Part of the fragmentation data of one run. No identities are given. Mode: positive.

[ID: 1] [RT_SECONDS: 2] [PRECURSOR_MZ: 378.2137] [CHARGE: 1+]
No.        mz         height
--------------------------------
1          360.2262   100
2          361.2517   40
3          318.2305   26
4          315.1602   21
5          97.1341    19
6          99.0453    16
7          123.0528   13
8          290.2072   12
9          139.0355   12
10         101.1067   11

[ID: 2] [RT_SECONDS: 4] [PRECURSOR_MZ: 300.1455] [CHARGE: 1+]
No.        mz         height
--------------------------------
1          283.1398   100
2          282.1046   94
3          255.1999   38
4          236.8802   20
5          212.1108   18
6          264.2227   17
7          240.2320   16
8          210.1217   13
9          243.1432   12
10         152.1249   10

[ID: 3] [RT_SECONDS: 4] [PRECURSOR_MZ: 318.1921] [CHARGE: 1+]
No.        mz         height
--------------------------------
1          301.0504   100
2          300.1724   75
3          282.1002   23
4          258.2204   23
5          157.0859   17
6          283.0967   17
7          260.1572   17
8          274.1085   16
9          272.9710   15
10         255.1292   15

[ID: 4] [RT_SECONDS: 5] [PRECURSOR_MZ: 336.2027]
No.        mz         height
--------------------------------
1          318.2597   100
2          319.2340   21
3          164.1220   15
4          300.2790   15
5          290.3452   13
6          276.3346   12
7          122.9919   11
8          222.1899   9
9          115.0869   8
10         204.2461   8

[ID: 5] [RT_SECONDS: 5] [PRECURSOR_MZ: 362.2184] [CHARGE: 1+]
No.        mz         height
--------------------------------
1          344.2344   100
2          345.2056   89
3          299.1183   44
4          317.2207   44
5          302.2083   30
6          302.9332   29
7          232.1190   26
8          327.2180   26
9          267.2430   20
10         274.1910   17

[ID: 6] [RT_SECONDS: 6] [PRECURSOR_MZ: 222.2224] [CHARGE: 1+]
No.        mz         height
--------------------------------
1          222.2225   100
2          204.1376   1
3          180.1756   1
4          180.1035   1

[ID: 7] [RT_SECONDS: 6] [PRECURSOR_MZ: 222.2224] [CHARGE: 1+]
No.        mz         height
--------------------------------
1          204.1587   100
2          180.2212   73
3          176.0332   26
4          194.1649   24
5          205.0583   23
6          164.1200   20
7          178.1435   13
8          163.1408   12
9          177.1291   12
10         162.1653   11

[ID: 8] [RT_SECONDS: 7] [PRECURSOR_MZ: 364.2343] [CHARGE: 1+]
No.        mz         height
--------------------------------
1          346.2117   100
2          345.2658   25
3          123.0247   25
4          347.2096   23
5          169.0498   22
6          304.1715   22
7          115.0644   16
8          251.1344   15
9          321.2370   12
10         318.3654   12

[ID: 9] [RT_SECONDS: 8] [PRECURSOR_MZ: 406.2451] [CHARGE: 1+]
No.        mz         height
--------------------------------
1          388.3758   100
2          389.2966   25
3          346.2500   20
4          343.1638   17
5          276.1739   16
6          325.0854   12
7          155.1247   12
8          123.1424   9
9          97.1168    9
10         169.0857   8

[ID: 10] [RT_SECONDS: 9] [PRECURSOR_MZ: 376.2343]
No.        mz         height
--------------------------------
1          358.2003   100
2          359.2169   35
3          334.2825   30
4          331.2086   28
5          313.2193   28
6          330.3778   25
7          316.2442   23
8          99.1385    17
9          169.1362   16
10         341.2345   16

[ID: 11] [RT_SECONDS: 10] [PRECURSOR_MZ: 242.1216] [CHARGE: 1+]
No.        mz         height
--------------------------------
1          224.0553   100
2          225.1817   59
3          196.1633   38
4          182.2034   35
5          169.1801   27
6          142.1749   26
7          207.2068   24
8          200.1992   22
9          156.0472   13
10         184.1824   13

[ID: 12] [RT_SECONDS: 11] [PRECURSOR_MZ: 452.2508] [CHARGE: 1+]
No.        mz         height
--------------------------------
1          434.3040   100
2          435.2708   23
3          433.4272   15
4          392.2873   14
5          416.2797   13
6          394.2619   9
7          364.3581   8
8          406.4436   8
9          338.0434   6
10         99.1081    6

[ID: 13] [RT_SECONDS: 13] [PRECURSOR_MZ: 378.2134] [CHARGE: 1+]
No.        mz         height
--------------------------------
1          360.2361   100
2          333.1844   19
3          361.0570   18
4          320.1606   17
5          123.0584   16
6          318.2950   16
7          111.1274   16
8          183.0650   12
9          181.0765   12
10         113.0705   11

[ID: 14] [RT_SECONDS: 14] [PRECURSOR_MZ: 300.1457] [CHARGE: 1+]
No.        mz         height
--------------------------------
1          282.2163   100
2          283.1751   80
3          264.2154   38
4          240.0945   32
5          255.2569   32
6          212.1240   25
7          254.0384   21
8          268.2124   18
9          200.1304   17
10         156.1189   13

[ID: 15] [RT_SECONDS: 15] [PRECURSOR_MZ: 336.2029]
No.        mz         height
--------------------------------
1          318.2031   100
2          319.2247   31
3          276.2260   20
4          300.0954   12
5          251.2219   9
6          164.1577   8
7          258.1917   8
8          123.0786   8
9          278.3255   7
10         222.2801   7

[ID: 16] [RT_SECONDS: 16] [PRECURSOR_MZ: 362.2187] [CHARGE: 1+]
No.        mz         height
--------------------------------
1          344.3272   100
2          345.1574   37
3          302.0768   35
4          317.2015   19
5          327.2251   19
6          299.1196   19
7          305.2175   18
8          123.1013   14
9          343.2561   14
10         315.9147   13

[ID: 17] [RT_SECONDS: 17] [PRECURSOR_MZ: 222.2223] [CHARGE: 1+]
No.        mz         height
--------------------------------
1          204.1302   100
2          180.1431   54
3          162.1018   20
4          164.1114   15
5          205.1708   11
6          124.0791   11
7          158.1187   11
8          160.0164   9
9          176.0692   8
10         165.1795   8

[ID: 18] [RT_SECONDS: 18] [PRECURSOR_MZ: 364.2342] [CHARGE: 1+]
No.        mz         height
--------------------------------
1          346.2605   100
2          347.2542   25
3          169.0892   21
4          123.1364   17
5          251.0229   13
6          345.2701   12
7          304.1677   12
8          307.2851   11
9          301.0586   11
10         318.1620   10

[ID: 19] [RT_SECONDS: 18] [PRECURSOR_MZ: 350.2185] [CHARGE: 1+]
No.        mz         height
--------------------------------
1          171.1204   100
2          332.2238   14
3          133.1047   13
4          143.0890   12
5          332.2621   12
6          332.1881   12
7          115.0940   12
8          268.8936   11
9          218.1568   5
10         240.8254   5

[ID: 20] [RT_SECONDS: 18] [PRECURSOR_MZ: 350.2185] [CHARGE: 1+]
No.        mz         height
--------------------------------
1          332.1696   100
2          171.1922   54
3          218.1122   40
4          333.1964   24
5          290.2023   8
6          314.2443   6
7          276.1795   6
8          287.0800   6
9          222.2452   6
10         315.2454   6

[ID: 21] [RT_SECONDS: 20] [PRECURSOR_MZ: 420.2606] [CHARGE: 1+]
No.        mz         height
--------------------------------
1          402.1573   100
2          403.2751   47
3          360.2379   40
4          357.2575   26
5          375.2003   20
6          385.2350   18
7          361.1853   11
8          123.0877   11
9          290.1825   10
10         346.1272   9

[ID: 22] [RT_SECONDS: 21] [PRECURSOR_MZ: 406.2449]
No.        mz         height
--------------------------------
1          388.3199   100
2          389.3476   21
3          276.1744   19
4          346.2672   18
5          360.3336   16
6          370.2876   11
7          343.2847   10
8          193.1876   8
9          319.2852   7
10         332.2414   7

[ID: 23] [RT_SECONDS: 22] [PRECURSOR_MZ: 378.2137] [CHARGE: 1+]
No.        mz         height
--------------------------------
1          360.1941   100
2          361.1997   23
3          318.1505   22
4          123.0840   14
5          315.0685   12
6          316.2783   11
7          97.0773    10
8          342.2409   9
9          248.1683   9
10         142.0990   8

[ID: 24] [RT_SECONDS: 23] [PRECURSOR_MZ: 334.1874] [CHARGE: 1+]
No.        mz         height
--------------------------------
1          316.2240   100
2          274.0262   32
3          317.2196   28
4          170.9816   25
5          101.0643   24
6          115.1053   22
7          113.0911   19
8          111.0980   18
9          96.9402    18
10         109.0906   17

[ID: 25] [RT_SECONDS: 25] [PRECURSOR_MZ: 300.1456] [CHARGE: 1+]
No.        mz         height
--------------------------------
1          282.1462   100
2          283.1406   78
3          255.1966   56
4          254.3208   34
5          240.0703   15
6          142.0854   13
7          264.2154   12
8          272.2875   11
9          212.1937   11
10         209.1559   9

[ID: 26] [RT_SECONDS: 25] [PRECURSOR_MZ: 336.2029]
No.        mz         height
--------------------------------
1          318.1987   100
2          319.1769   28
3          222.1247   21
4          294.2308   16
5          300.2571   15
6          276.2431   14
7          123.1455   13
8          301.1725   12
9          290.2206   12
10         274.2955   11

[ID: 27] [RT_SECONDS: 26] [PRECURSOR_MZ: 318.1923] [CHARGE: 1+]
No.        mz         height
--------------------------------
1          301.1457   100
2          300.1895   83
3          113.1386   21
4          183.2086   17
5          164.2148   15
6          283.1400   15
7          260.2572   14
8          157.1041   14
9          257.9703   14
10         273.1257   14

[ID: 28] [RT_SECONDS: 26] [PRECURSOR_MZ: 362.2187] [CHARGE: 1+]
No.        mz         height
--------------------------------
1          344.2102   100
2          345.2431   46
3          317.2677   33
4          299.0484   26
5          302.1393   24
6          304.2346   17
7          318.2757   16
8          281.1992   13
9          97.1182    11
10         123.1130   10

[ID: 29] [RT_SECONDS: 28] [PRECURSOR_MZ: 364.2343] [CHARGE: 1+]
No.        mz         height
--------------------------------
1          346.2608   100
2          347.2827   28
3          345.3099   24
4          304.0768   16
5          115.0993   16
6          123.0172   14
7          251.1562   12
8          328.2278   11
9          169.0964   11
10         234.2282   10

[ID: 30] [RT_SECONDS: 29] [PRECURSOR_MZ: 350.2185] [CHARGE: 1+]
No.        mz         height
--------------------------------
1          332.2925   100
2          171.0754   64
3          218.0909   60
4          333.1993   22
5          290.0948   17
6          331.6829   11
7          123.0573   10
8          111.1157   8
9          314.3446   7
10         109.1410   7

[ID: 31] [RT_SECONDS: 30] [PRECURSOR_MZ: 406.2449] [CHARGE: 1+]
No.        mz         height
--------------------------------
1          388.2526   100
2          389.0870   37
3          387.4275   24
4          361.3753   22
5          346.3618   16
6          343.1607   15
7          295.1371   12
8          348.2976   12
9          362.3177   12
10         276.2464   12

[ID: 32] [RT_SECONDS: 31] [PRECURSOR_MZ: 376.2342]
No.        mz         height
--------------------------------
1          358.2891   100
2          313.1159   32
3          331.2831   24
4          359.2809   22
5          340.3034   21
6          316.1951   17
7          330.3791   14
8          113.0876   14
9          288.1939   10
10         341.2196   9

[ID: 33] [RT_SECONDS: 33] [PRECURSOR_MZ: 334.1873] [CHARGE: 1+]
No.        mz         height
--------------------------------
1          316.1664   100
2          317.1092   34
3          274.2117   30
4          101.0950   27
5          169.1557   26
6          149.1387   23
7          113.0668   21
8          171.1398   20
9          298.1414   18
10         109.0732   18

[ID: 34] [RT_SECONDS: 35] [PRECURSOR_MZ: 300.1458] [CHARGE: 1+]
No.        mz         height
--------------------------------
1          283.1612   100
2          282.1982   95
3          255.1514   50
4          212.2141   24
5          240.1416   20
6          254.1854   20
7          264.3241   19
8          242.1564   14
9          272.1930   13
10         241.0734   12

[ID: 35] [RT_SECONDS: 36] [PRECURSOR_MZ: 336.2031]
No.        mz         height
--------------------------------
1          318.1989   100
2          319.2975   31
3          300.2019   14
4          276.2700   13
5          123.0673   10
6          290.3324   10
7          294.2952   7
8          164.1938   7
9          222.1312   6
10         292.3326   6

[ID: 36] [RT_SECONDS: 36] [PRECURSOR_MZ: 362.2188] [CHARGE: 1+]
No.        mz         height
--------------------------------
1          344.2037   100
2          345.1084   58
3          302.0364   30
4          317.2385   26
5          299.1812   23
6          327.1946   17
7          232.1569   16
8          304.1823   16
9          123.0824   14
10         249.1125   11

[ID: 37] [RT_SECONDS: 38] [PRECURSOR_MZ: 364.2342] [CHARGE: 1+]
No.        mz         height
--------------------------------
1          346.2626   100
2          347.2466   25
3          169.1061   24
4          304.1996   20
5          301.1720   16
6          318.2935   14
7          123.0293   14
8          115.0410   13
9          109.0504   12
10         251.0681   12

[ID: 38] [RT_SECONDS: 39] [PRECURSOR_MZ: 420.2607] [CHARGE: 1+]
No.        mz         height
--------------------------------
1          402.3440   100
2          403.2924   47
3          360.2688   32
4          361.2057   19
5          357.1814   19
6          290.2260   17
7          339.2373   14
8          169.1128   13
9          123.0516   13
10         384.1945   13

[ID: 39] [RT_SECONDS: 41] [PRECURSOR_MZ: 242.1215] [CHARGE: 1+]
No.        mz         height
--------------------------------
1          224.0872   100
2          225.0142   40
3          196.1532   26
4          182.1821   23
5          142.1389   19
6          127.1198   18
7          170.1984   13
8          169.1426   13
9          207.0902   11
10         128.0065   11

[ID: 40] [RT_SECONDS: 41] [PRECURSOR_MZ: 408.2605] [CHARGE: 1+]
No.        mz         height
--------------------------------
1          390.2721   100
2          348.2516   22
3          391.2178   14
4          363.2959   11
5          372.3116   10
6          389.2322   10
7          97.1165    8
8          345.2336   8
9          123.0766   8
10         362.4100   8

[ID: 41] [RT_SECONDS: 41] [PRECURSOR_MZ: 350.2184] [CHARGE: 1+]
No.        mz         height
--------------------------------
1          171.1207   100
2          332.1875   12
3          133.1046   10
4          332.2253   7
5          115.0941   7
6          332.2633   6
7          143.0888   6
8          111.0808   5
9          218.1568   5
10         290.1759   4

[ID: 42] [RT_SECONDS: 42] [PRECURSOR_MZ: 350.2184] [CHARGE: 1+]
No.        mz         height
--------------------------------
1          332.2268   100
2          171.1478   64
3          218.1096   49
4          333.1724   18
5          290.1376   18
6          315.1934   11
7          308.2856   11
8          314.3706   11
9          304.1588   9
10         322.3276   9

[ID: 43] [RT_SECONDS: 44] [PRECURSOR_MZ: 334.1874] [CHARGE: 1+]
No.        mz         height
--------------------------------
1          316.1568   100
2          317.1873   39
3          111.0693   27
4          97.0988    23
5          113.0733   22
6          101.1057   21
7          169.0688   21
8          167.1083   20
9          274.2343   20
10         109.1056   19

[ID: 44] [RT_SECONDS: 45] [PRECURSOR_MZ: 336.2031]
No.        mz         height
--------------------------------
1          318.1592   100
2          300.2535   21
3          319.2396   20
4          276.1011   19
5          290.3158   14
6          123.0719   12
7          97.1228    11
8          179.1602   11
9          137.0944   9
10         308.3132   9

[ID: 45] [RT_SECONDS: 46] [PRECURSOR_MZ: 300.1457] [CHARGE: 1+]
No.        mz         height
--------------------------------
1          282.2269   100
2          283.1434   55
3          255.1761   36
4          241.0613   16
5          264.1367   13
6          242.0949   10
7          212.0675   9
8          100.0967   9
9          167.1283   9
10         258.1268   8

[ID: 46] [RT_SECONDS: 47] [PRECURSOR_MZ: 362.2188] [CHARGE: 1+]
No.        mz         height
--------------------------------
1          344.2335   100
2          345.2104   62
3          317.1703   27
4          302.1887   25
5          299.0390   22
6          327.1676   18
7          232.1431   15
8          97.0734    14
9          277.2725   13
10         251.1853   11

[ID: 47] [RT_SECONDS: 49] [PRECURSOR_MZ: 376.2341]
No.        mz         height
--------------------------------
1          358.2378   100
2          359.1686   47
3          331.0827   40
4          316.1208   29
5          313.2287   21
6          169.1310   16
7          318.0319   15
8          288.2458   14
9          340.3919   13
10         317.1352   13

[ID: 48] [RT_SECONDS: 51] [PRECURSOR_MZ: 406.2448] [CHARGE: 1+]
No.        mz         height
--------------------------------
1          388.2487   100
2          389.3600   34
3          276.0939   24
4          346.3013   20
5          362.2778   16
6          361.2131   14
7          332.0869   13
8          343.1922   11
9          183.1778   10
10         360.0111   9

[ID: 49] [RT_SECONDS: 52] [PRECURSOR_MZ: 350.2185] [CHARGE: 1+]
No.        mz         height
--------------------------------
1          171.1206   100
2          143.0887   13
3          332.2243   11
4          218.1574   11
5          332.1866   11
6          133.1046   8
7          268.8961   4
8          121.1005   4
9          328.7691   4
10         118.0531   4

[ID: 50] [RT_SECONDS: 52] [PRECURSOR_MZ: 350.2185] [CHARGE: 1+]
No.        mz         height
--------------------------------
1          332.1744   100
2          218.0506   85
3          171.1109   62
4          290.2722   30
5          333.2685   24
6          287.1959   14
7          144.1779   10
8          293.2247   9
9          306.2799   9
10         220.2254   8

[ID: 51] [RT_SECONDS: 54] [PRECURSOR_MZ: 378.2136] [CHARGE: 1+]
No.        mz         height
--------------------------------
1          360.2805   100
2          361.1751   23
3          123.0912   21
4          318.2953   14
5          315.2389   10
6          334.1917   10
7          248.1628   9
8          237.1873   9
9          291.1781   9
10         156.9832   9

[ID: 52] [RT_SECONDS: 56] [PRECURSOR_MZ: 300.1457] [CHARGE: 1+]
No.        mz         height
--------------------------------
1          282.1295   100
2          283.0734   94
3          240.0858   21
4          255.2208   19
5          212.1711   15
6          241.1638   13
7          171.1409   9
8          268.3006   8
9          258.2061   8
10         264.2163   7

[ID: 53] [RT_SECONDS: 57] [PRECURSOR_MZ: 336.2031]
No.        mz         height
--------------------------------
1          318.2274   100
2          319.2491   23
3          123.1505   14
4          97.0680    11
5          137.1141   8
6          278.2328   8
7          222.1302   8
8          262.2682   7
9          290.2389   7
10         276.2524   7

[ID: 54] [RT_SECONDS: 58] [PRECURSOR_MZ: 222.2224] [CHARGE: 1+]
No.        mz         height
--------------------------------
1          222.2225   100
2          204.1387   2
3          180.1751   1
4          180.1034   1

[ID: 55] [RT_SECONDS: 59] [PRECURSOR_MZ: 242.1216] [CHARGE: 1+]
No.        mz         height
--------------------------------
1          242.1214   100
2          224.1301   1
3          142.0868   1
4          106.0657   1
5          196.1335   1
6          224.1652   1
7          142.1231   1
8          196.0795   1

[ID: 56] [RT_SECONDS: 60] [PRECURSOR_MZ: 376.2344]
No.        mz         height
--------------------------------
1          358.2137   100
2          331.2489   42
3          359.2384   38
4          313.1892   22
5          316.2929   22
6          340.2955   13
7          222.1943   13
8          123.0754   12
9          246.1867   9
10         169.1130   9

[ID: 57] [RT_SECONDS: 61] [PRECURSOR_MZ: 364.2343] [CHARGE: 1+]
No.        mz         height
--------------------------------
1          346.2694   100
2          345.3504   33
3          347.2781   33
4          304.1710   27
5          251.1297   25
6          169.0586   15
7          276.1514   14
8          328.2542   12
9          318.2564   11
10         99.0326    10

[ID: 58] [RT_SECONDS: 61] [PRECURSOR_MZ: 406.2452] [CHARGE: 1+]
No.        mz         height
--------------------------------
1          388.3452   100
2          389.2959   18
3          387.3269   15
4          346.2546   15
5          276.1506   15
6          361.3030   12
7          123.0989   10
8          344.3667   9
9          349.3193   9
10         370.3225   9

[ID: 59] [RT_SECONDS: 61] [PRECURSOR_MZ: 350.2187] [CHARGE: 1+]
No.        mz         height
--------------------------------
1          171.1209   100
2          332.2232   12
3          332.1846   10
4          143.0885   9
5          133.1041   8
6          115.0934   7
7          218.1569   7
8          268.8932   7
9          332.2597   6
10         342.8440   4

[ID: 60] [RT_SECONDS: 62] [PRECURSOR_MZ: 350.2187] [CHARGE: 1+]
No.        mz         height
--------------------------------
1          332.2025   100
2          171.0575   76
3          218.1841   47
4          333.2378   25
5          276.1628   12
6          290.2388   12
7          315.1359   8
8          305.1354   8
9          331.3683   8
10         304.2698   8

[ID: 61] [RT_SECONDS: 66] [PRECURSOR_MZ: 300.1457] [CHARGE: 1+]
No.        mz         height
--------------------------------
1          282.1739   100
2          283.1776   74
3          255.1568   22
4          254.1379   19
5          223.1383   17
6          236.1457   15
7          240.1394   13
8          241.0686   12
9          264.1616   12
10         258.0594   12

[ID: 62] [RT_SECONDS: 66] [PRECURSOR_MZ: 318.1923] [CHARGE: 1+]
No.        mz         height
--------------------------------
1          301.1556   100
2          300.2072   74
3          283.3027   24
4          260.2406   22
5          255.1439   19
6          157.0598   18
7          99.1359    17
8          113.1351   17
9          258.0090   16
10         97.0359    15

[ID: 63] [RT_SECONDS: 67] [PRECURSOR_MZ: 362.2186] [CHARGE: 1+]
No.        mz         height
--------------------------------
1          344.2252   100
2          345.1527   88
3          302.2386   31
4          343.3739   23
5          317.3029   22
6          99.1123    22
7          327.2214   22
8          334.3264   21
9          113.1300   21
10         211.2086   20

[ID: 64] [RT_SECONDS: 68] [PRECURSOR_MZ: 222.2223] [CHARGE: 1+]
No.        mz         height
--------------------------------
1          222.2225   100
2          204.1384   2
3          180.1752   1
4          180.1023   1
5          170.9267   1

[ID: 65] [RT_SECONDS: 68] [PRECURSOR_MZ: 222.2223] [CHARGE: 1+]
No.        mz         height
--------------------------------
1          204.0880   100
2          180.1952   22
3          162.1353   12
4          152.0675   10
5          164.1534   9
6          149.9865   8
7          109.9078   6
8          134.0719   6
9          205.0696   6
10         176.1343   6

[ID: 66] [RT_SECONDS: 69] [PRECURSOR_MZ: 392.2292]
No.        mz         height
--------------------------------
1          374.2357   100
2          375.2929   28
3          149.0375   26
4          332.2067   25
5          112.9844   14
6          348.3230   13
7          349.2402   13
8          150.0682   12
9          99.0793    12
10         123.0296   11

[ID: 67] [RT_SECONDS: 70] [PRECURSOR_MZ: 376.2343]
No.        mz         height
--------------------------------
1          358.2997   100
2          246.2053   29
3          313.2389   28
4          331.0779   28
5          359.2679   23
6          123.1186   19
7          316.3824   18
8          169.1625   16
9          318.2588   15
10         113.0760   15

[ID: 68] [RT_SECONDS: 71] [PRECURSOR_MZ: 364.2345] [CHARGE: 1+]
No.        mz         height
--------------------------------
1          346.2650   100
2          347.2140   32
3          122.9834   26
4          345.3405   25
5          169.0647   18
6          251.1867   18
7          115.1055   16
8          304.0921   15
9          318.2498   14
10         301.2020   11

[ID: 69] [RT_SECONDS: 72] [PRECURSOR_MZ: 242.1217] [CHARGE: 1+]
No.        mz         height
--------------------------------
1          224.2227   100
2          182.0669   47
3          196.2165   34
4          142.1342   34
5          225.1174   33
6          206.1777   23
7          169.1138   22
8          156.1860   10
9          154.1588   10
10         200.1439   7

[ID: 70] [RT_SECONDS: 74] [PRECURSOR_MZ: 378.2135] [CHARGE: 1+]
No.        mz         height
--------------------------------
1          360.2831   100
2          361.2934   20
3          315.2936   18
4          123.0117   17
5          141.1457   12
6          320.2391   12
7          318.2188   12
8          183.1206   10
9          111.1268   10
10         336.2367   10

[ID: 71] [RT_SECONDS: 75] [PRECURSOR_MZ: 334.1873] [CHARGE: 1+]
No.        mz         height
--------------------------------
1          316.1782   100
2          316.9743   49
3          274.1374   34
4          97.1184    29
5          167.0751   23
6          101.0720   23
7          149.0580   20
8          113.0971   19
9          99.0948    18
10         109.0674   15

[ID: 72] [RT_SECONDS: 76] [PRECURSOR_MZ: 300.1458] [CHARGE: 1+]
No.        mz         height
--------------------------------
1          282.1910   100
2          283.1180   79
3          255.1270   29
4          240.1194   24
5          254.2656   16
6          272.3270   15
7          156.1605   14
8          237.2432   12
9          152.0564   12
10         212.1182   12

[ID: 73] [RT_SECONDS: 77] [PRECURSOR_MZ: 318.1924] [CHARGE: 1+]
No.        mz         height
--------------------------------
1          301.1495   100
2          300.2061   62
3          283.1957   23
4          255.1278   18
5          113.0833   15
6          97.1334    14
7          276.0577   14
8          282.3175   13
9          273.2416   12
10         127.0910   10

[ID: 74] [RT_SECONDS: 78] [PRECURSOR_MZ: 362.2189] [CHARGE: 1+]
No.        mz         height
--------------------------------
1          344.2569   100
2          345.1893   53
3          302.1407   29
4          122.9933   28
5          299.1625   25
6          317.2137   21
7          232.1822   20
8          303.1347   19
9          327.2024   18
10         320.2632   17

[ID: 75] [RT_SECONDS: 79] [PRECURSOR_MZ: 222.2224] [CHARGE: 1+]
No.        mz         height
--------------------------------
1          222.2226   100
2          204.1396   1
3          180.1766   1
4          170.9267   1
5          204.1042   1
6          136.1126   1

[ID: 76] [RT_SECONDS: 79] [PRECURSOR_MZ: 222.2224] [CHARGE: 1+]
No.        mz         height
--------------------------------
1          204.0645   100
2          180.2113   45
3          205.2263   28
4          162.1802   18
5          165.0986   11
6          186.9948   11
7          163.0210   11
8          166.1975   10
9          164.1178   10
10         179.1901   7

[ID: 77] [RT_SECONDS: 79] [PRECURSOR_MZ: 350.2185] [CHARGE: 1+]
No.        mz         height
--------------------------------
1          171.1207   100
2          143.0897   13
3          115.0945   9
4          133.1053   9
5          332.2249   9
6          332.1889   8
7          218.1587   8
8          123.0813   7
9          272.1684   4
10         265.2934   4

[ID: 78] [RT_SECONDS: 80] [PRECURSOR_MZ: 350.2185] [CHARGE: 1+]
No.        mz         height
--------------------------------
1          332.2051   100
2          171.0568   72
3          218.1034   57
4          333.1862   22
5          290.2381   13
6          314.3355   11
7          276.1930   9
8          292.2818   8
9          304.1222   7
10         262.2870   7

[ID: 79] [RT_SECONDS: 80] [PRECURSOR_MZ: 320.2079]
No.        mz         height
--------------------------------
1          302.2484   100
2          303.1083   75
3          197.1114   19
4          285.1208   16
5          97.1071    15
6          284.2507   14
7          243.1800   13
8          260.1768   13
9          278.1195   11
10         123.1218   10

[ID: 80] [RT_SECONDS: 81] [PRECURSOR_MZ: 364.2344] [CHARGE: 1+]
No.        mz         height
--------------------------------
1          346.2712   100
2          345.3192   19
3          347.2785   18
4          169.0892   17
5          123.0929   16
6          304.2788   15
7          115.0689   14
8          251.0100   12
9          318.2748   10
10         301.1346   9

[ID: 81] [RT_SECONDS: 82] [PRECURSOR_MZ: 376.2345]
No.        mz         height
--------------------------------
1          358.2376   100
2          359.1776   47
3          331.1930   39
4          316.1610   25
5          313.1139   22
6          246.1586   14
7          340.3172   13
8          288.1905   12
9          123.1330   11
10         295.3195   11

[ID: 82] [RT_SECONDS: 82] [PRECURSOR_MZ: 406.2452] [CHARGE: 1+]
No.        mz         height
--------------------------------
1          388.2122   100
2          389.2676   33
3          346.2368   25
4          343.2293   23
5          276.2336   21
6          387.3810   17
7          123.0754   14
8          370.1740   14
9          97.0358    14
10         361.0916   13

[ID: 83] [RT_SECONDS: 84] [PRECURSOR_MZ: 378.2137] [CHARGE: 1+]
No.        mz         height
--------------------------------
1          360.2600   100
2          318.2200   23
3          332.3187   13
4          141.0967   12
5          315.2175   11
6          99.0931    11
7          183.1498   10
8          361.2609   10
9          333.2034   9
10         97.1310    8

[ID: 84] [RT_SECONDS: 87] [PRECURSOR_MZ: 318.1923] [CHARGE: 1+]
No.        mz         height
--------------------------------
1          301.0868   100
2          300.1738   94
3          283.2829   20
4          272.9047   18
5          157.0519   17
6          169.1820   15
7          111.1089   15
8          195.1607   14
9          258.1384   14
10         123.1384   14

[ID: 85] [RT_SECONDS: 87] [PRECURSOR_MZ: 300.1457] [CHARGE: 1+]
No.        mz         height
--------------------------------
1          282.1886   100
2          283.1913   48
3          240.1803   25
4          255.1429   23
5          254.1924   18
6          281.3291   12
7          212.2522   10
8          241.1002   9
9          223.1826   9
10         114.1325   8

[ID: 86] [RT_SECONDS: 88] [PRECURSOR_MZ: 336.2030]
No.        mz         height
--------------------------------
1          318.2035   100
2          164.1077   11
3          319.1521   9
4          300.3130   9
5          276.1622   8
6          179.1164   7
7          278.2726   6
8          97.0040    6
9          99.1009    6
10         220.1986   6

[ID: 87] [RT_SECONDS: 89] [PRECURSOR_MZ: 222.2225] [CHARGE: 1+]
No.        mz         height
--------------------------------
1          222.2225   100
2          204.1388   1
3          180.1750   1
4          204.1030   1

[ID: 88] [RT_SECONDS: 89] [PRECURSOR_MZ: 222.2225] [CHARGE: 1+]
No.        mz         height
--------------------------------
1          204.1266   100
2          180.1556   88
3          205.1201   49
4          194.1852   43
5          166.2112   24
6          214.1195   18
7          148.1776   16
8          123.1247   15
9          161.9908   12
10         165.0790   10

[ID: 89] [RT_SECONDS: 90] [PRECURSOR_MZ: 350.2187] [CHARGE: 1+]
No.        mz         height
--------------------------------
1          171.1207   100
2          218.1582   13
3          133.1052   12
4          143.0900   11
5          115.0949   8
6          332.2253   8
7          332.1892   7
8          332.2605   5
9          268.8977   5
10         304.3124   5

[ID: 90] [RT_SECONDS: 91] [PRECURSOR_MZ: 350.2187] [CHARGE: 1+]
No.        mz         height
--------------------------------
1          332.2772   100
2          171.1016   55
3          218.1576   51
4          333.1742   29
5          290.1274   16
6          123.1154   12
7          142.9430   11
8          304.2528   9
9          308.2662   9
10         322.0471   8

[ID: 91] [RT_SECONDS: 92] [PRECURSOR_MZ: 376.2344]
No.        mz         height
--------------------------------
1          358.2549   100
2          331.2285   50
3          330.2983   25
4          359.1628   21
5          313.0847   20
6          169.1970   16
7          316.1337   15
8          341.1741   14
9          113.0251   14
10         123.0842   14

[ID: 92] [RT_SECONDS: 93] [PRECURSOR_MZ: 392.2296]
No.        mz         height
--------------------------------
1          374.2838   100
2          149.0469   17
3          280.1166   16
4          375.2574   14
5          332.2468   14
6          113.0940   12
7          349.9504   11
8          262.1686   10
9          279.1555   10
10         334.2604   10

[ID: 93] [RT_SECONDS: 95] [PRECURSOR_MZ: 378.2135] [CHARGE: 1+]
No.        mz         height
--------------------------------
1          360.2733   100
2          318.2524   22
3          123.0642   16
4          97.0063    13
5          361.2909   11
6          113.0476   10
7          334.1566   9
8          332.3992   9
9          333.2316   8
10         342.2998   6

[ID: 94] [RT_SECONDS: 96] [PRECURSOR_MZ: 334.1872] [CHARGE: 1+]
No.        mz         height
--------------------------------
1          316.2458   100
2          317.2248   32
3          274.2011   21
4          113.0898   19
5          167.1390   18
6          101.1144   16
7          115.0841   15
8          289.1638   15
9          306.3187   12
10         171.1118   11

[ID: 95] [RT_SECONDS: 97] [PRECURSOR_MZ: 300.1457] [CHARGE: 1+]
No.        mz         height
--------------------------------
1          282.1758   100
2          283.1687   68
3          240.1472   44
4          212.1955   34
5          255.2024   29
6          264.1051   15
7          168.0930   13
8          196.2317   12
9          254.1563   12
10         226.0388   11

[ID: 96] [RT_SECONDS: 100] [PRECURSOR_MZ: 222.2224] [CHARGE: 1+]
No.        mz         height
--------------------------------
1          222.2224   100
2          204.1381   2
3          180.1757   1
4          180.1015   1
5          122.0967   1
6          164.1068   1

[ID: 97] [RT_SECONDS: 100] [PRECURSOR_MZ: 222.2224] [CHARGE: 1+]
No.        mz         height
--------------------------------
1          204.0880   100
2          180.2198   27
3          164.1238   15
4          151.1186   11
5          163.1264   8
6          205.1907   7
7          123.0903   6
8          187.1882   6
9          152.0702   5
10         166.2161   5

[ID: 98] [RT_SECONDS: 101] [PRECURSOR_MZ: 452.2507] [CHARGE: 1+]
No.        mz         height
--------------------------------
1          434.3310   100
2          435.2681   20
3          392.3503   19
4          433.3075   17
5          416.2670   10
6          123.1418   9
7          406.3166   9
8          394.3006   8
9          420.2820   8
10         393.2580   6

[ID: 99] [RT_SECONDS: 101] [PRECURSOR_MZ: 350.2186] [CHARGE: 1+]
No.        mz         height
--------------------------------
1          171.1208   100
2          143.0896   12
3          218.1571   10
4          115.0939   9
5          133.1046   9
6          332.2236   8
7          332.2618   7
8          332.1862   7
9          135.0835   5
10         117.0726   5

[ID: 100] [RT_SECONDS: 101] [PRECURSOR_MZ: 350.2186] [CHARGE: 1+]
No.        mz         height
--------------------------------
1          332.2034   100
2          171.1766   64
3          218.1520   45
4          333.2631   25
5          290.1170   16
6          314.3397   10
7          331.3019   8
8          308.1895   8
9          291.3001   7
10         111.1237   6

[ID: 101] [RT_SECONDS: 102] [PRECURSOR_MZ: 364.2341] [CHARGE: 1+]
No.        mz         height
--------------------------------
1          346.2130   100
2          347.2548   37
3          304.2198   24
4          123.0932   22
5          169.0368   21
6          115.1063   16
7          251.1270   14
8          301.0603   13
9          306.2263   11
10         276.2437   11

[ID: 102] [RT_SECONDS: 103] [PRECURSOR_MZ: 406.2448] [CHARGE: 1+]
No.        mz         height
--------------------------------
1          388.2607   100
2          389.2394   41
3          346.2719   24
4          318.1771   12
5          343.1552   12
6          344.3266   11
7          370.3555   11
8          276.2462   9
9          123.1211   8
10         376.8088   8

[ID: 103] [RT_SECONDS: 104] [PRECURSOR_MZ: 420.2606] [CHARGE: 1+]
No.        mz         height
--------------------------------
1          402.2745   100
2          403.2963   58
3          401.3477   41
4          357.2171   27
5          360.2287   21
6          385.1893   20
7          290.2294   16
8          384.2769   16
9          376.3601   15
10         169.1411   13

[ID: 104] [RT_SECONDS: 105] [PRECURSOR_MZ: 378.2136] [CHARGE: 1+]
No.        mz         height
--------------------------------
1          360.2379   100
2          318.3124   23
3          361.2529   19
4          304.0544   14
5          123.0096   13
6          99.0905    11
7          314.9489   11
8          290.2209   10
9          321.2830   10
10         333.1687   9

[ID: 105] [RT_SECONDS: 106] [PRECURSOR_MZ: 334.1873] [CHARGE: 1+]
No.        mz         height
--------------------------------
1          316.2354   100
2          171.1052   31
3          317.2251   30
4          274.2113   30
5          97.0890    29
6          113.1288   22
7          101.1155   17
8          123.1313   16
9          164.1677   15
10         115.1265   14

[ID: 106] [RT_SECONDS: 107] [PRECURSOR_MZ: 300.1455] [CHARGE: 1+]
No.        mz         height
--------------------------------
1          282.2050   100
2          283.1009   67
3          255.2056   19
4          264.1598   18
5          240.1804   13
6          237.2844   11
7          265.1612   10
8          258.0933   10
9          241.2160   6
10         212.1448   6

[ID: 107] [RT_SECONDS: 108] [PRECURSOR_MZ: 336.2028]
No.        mz         height
--------------------------------
1          318.2095   100
2          319.1884   35
3          123.0681   22
4          300.3133   17
5          276.1953   16
6          278.2467   14
7          97.0256    13
8          290.1872   13
9          222.1399   12
10         152.1086   10

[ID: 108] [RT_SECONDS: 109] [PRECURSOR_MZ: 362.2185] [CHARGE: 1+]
No.        mz         height
--------------------------------
1          344.1751   100
2          345.2430   61
3          299.1483   29
4          99.1228    18
5          317.2176   17
6          343.0952   14
7          123.1148   12
8          302.2044   12
9          303.1852   11
10         326.2384   11

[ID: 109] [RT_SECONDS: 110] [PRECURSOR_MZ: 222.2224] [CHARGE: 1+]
No.        mz         height
--------------------------------
1          222.2224   100
2          204.1385   2
3          180.1763   1
4          204.1033   1
5          176.1168   1

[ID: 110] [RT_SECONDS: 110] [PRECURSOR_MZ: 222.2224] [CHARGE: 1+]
No.        mz         height
--------------------------------
1          204.1927   100
2          180.1978   53
3          164.1867   25
4          205.2096   19
5          194.1970   12
6          161.0430   12
7          123.1138   6
8          151.1226   6
9          207.0978   4
10         86.1133    4

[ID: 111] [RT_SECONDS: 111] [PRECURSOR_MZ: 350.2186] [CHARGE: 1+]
No.        mz         height
--------------------------------
1          171.1209   100
2          143.0894   14
3          218.1576   13
4          133.1052   11
5          115.0946   9
6          332.2244   9
7          135.0842   7
8          332.1889   5
9          332.2638   5
10         99.0448    4

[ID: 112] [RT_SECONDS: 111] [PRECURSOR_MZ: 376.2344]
No.        mz         height
--------------------------------
1          358.2281   100
2          331.1615   28
3          341.1531   19
4          313.1953   18
5          316.2856   14
6          123.1533   12
7          359.2054   12
8          169.0927   11
9          203.0817   10
10         317.6996   10

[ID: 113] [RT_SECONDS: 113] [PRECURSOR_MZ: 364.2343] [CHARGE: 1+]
No.        mz         height
--------------------------------
1          346.2045   100
2          347.1486   36
3          345.3011   24
4          123.0791   19
5          169.1268   19
6          304.1978   17
7          305.3081   15
8          318.3366   15
9          251.1279   14
10         328.3159   12

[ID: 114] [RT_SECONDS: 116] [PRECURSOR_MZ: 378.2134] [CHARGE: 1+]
No.        mz         height
--------------------------------
1          360.2505   100
2          361.1526   25
3          318.2387   16
4          342.0887   14
5          97.1284    13
6          115.1439   10
7          99.0061    9
8          157.1571   9
9          101.1324   9
10         123.1280   8

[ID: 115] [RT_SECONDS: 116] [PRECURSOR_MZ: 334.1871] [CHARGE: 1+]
No.        mz         height
--------------------------------
1          316.2643   100
2          317.2007   47
3          113.0203   35
4          97.1358    31
5          148.9791   23
6          169.0963   22
7          298.2439   21
8          99.0951    19
9          101.0164   19
10         171.1254   19

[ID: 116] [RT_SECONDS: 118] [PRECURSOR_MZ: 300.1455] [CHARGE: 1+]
No.        mz         height
--------------------------------
1          282.1889   100
2          283.1279   47
3          255.2117   32
4          212.2170   15
5          242.1577   12
6          226.1859   11
7          265.1142   10
8          240.1992   10
9          243.2651   9
10         254.1190   9

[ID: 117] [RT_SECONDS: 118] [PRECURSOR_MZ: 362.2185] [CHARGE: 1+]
No.        mz         height
--------------------------------
1          344.2674   100
2          345.2321   44
3          302.2250   31
4          299.0930   26
5          326.1029   16
6          317.1066   14
7          304.3401   14
8          316.1844   13
9          232.2281   12
10         334.3881   12

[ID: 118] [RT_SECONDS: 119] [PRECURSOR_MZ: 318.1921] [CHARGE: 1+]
No.        mz         height
--------------------------------
1          300.1863   100
2          301.1198   74
3          113.0496   23
4          283.2154   20
5          99.0456    18
6          157.0497   17
7          155.0758   13
8          273.0682   13
9          123.1174   12
10         125.1117   11

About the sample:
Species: Homo sapiens
Acquired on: LTQ Orbitrap Velos
Strain: HEK293T-ACE2
Material: cells
Time: 24 h
Treatment: SARS-CoV-2 infection (USA-WA1/2020)
Study: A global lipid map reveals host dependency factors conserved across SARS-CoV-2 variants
